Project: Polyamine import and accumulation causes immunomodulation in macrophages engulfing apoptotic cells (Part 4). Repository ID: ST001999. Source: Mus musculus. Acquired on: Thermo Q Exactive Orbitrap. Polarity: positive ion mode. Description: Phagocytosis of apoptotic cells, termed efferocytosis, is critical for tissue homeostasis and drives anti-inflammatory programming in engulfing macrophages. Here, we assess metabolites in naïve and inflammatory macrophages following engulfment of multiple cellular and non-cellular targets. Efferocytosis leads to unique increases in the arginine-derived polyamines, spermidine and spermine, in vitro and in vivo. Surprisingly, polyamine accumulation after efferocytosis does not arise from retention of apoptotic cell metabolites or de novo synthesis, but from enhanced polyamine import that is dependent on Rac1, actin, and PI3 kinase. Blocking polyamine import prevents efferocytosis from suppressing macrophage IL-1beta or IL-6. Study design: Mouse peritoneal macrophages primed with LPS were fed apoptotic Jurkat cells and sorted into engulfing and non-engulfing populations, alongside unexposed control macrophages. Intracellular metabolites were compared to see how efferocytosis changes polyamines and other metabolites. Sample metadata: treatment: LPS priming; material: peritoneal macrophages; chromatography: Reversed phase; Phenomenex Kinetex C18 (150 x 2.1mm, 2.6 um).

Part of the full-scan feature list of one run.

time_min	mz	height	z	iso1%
1.84	136.531	1.2e5	-	-
1.84	148.087	1.2e5	-	-
1.84	273.216	1.1e5	-	-
1.84	406.279	1.0e5	-	-
1.84	276.216	9.7e4	-	-
1.84	360.237	9.6e4	-	-
1.84	179.063	9.1e4	-	-
1.84	327.180	8.2e4	-	-
1.84	140.070	6.8e4	-	-
1.84	104.035	6.8e4	-	-
1.84	120.081	6.0e4	-	-
1.85	345.226	2.2e5	-	-
1.85	302.195	1.3e5	-	-
1.85	287.232	1.2e5	-	-
1.85	184.181	1.2e5	-	-
1.85	136.021	1.1e5	-	-
1.85	362.253	9.3e4	-	-
1.85	362.216	8.0e4	-	-
1.85	154.097	7.7e4	-	-
1.85	262.164	6.3e4	-	-
1.85	109.065	5.3e4	-	-
1.86	114.074	9.9e5	1	12
1.86	141.138	6.2e5	-	-
1.86	302.304	6.0e5	1	23
1.86	207.159	4.8e5	-	-
1.86	115.123	3.6e5	-	-
1.86	252.216	2.8e5	-	-
1.86	231.206	1.6e5	-	-
1.86	353.221	1.3e5	-	-
1.86	290.195	1.3e5	-	-
1.86	274.273	1.2e5	-	-
1.86	190.071	9.3e4	-	-
1.86	346.221	9.2e4	-	-
1.86	309.205	8.3e4	-	-
1.86	480.343	7.2e4	-	-
1.86	241.179	6.9e4	-	-
1.86	135.530	6.4e4	-	-
1.86	342.014	5.9e4	-	-
1.86	247.201	1.1e6	1	9
1.86	170.117	4.8e5	-	-
1.86	305.093	2.3e5	-	-
1.86	224.185	1.4e5	-	-
1.86	208.096	1.2e5	-	-
1.86	102.128	1.1e5	-	-
1.86	140.107	1.1e5	-	-
1.86	225.148	9.7e4	-	-
1.86	288.216	9.6e4	-	-
1.86	179.070	9.5e4	-	-
1.86	354.284	6.7e4	-	-
1.86	165.091	6.1e4	-	-
1.86	150.091	6.0e4	-	-
1.87	110.522	6.0e5	-	-
1.87	256.190	3.3e5	-	-
1.87	305.242	2.7e5	-	-
1.87	112.520	2.6e5	-	-
1.87	274.200	1.8e5	-	-
1.87	309.226	1.7e5	-	-
1.87	135.080	1.7e5	-	-
1.87	77.043	1.7e5	-	-
1.87	402.357	1.6e5	-	-
1.87	319.258	1.5e5	-	-
1.87	123.117	1.4e5	-	-
1.87	132.032	1.3e5	-	-
1.87	326.252	1.2e5	-	-
1.87	350.216	8.2e4	-	-
1.87	241.143	5.8e4	-	-
1.87	81.045	7.7e5	-	-
1.87	230.174	5.9e5	-	-
1.87	275.232	2.8e5	-	-
1.87	164.136	2.1e5	-	-
1.87	325.248	1.9e5	-	-
1.87	201.148	1.8e5	-	-
1.87	374.253	1.2e5	-	-
1.87	179.106	1.1e5	-	-
1.87	141.102	9.9e4	-	-
1.87	330.226	9.1e4	-	-
1.87	258.278	8.9e4	-	-
1.87	157.122	8.7e4	-	-
1.87	269.174	6.3e4	-	-
1.88	544.338	7.8e5	1	30
1.88	438.296	2.3e5	1	27
1.88	348.196	1.7e5	-	-
1.88	211.132	1.1e5	-	-
1.88	367.208	8.1e4	-	-
1.88	153.077	5.8e4	-	-
1.88	524.370	9.3e5	1	29
1.88	110.522	7.4e5	-	-
1.88	90.507	6.9e5	-	-
1.88	468.254	5.3e5	1	28
1.88	185.114	5.2e5	-	-
1.88	89.069	4.1e5	-	-
1.88	117.066	4.1e5	-	-
1.88	217.104	3.6e5	-	-
1.88	229.140	2.7e5	-	-
1.88	242.174	2.6e5	-	-
1.88	496.339	2.3e5	1	32
1.88	327.215	2.2e5	-	-
1.88	165.127	2.2e5	-	-
1.88	494.323	2.1e5	1	27
1.88	522.355	1.8e5	-	-
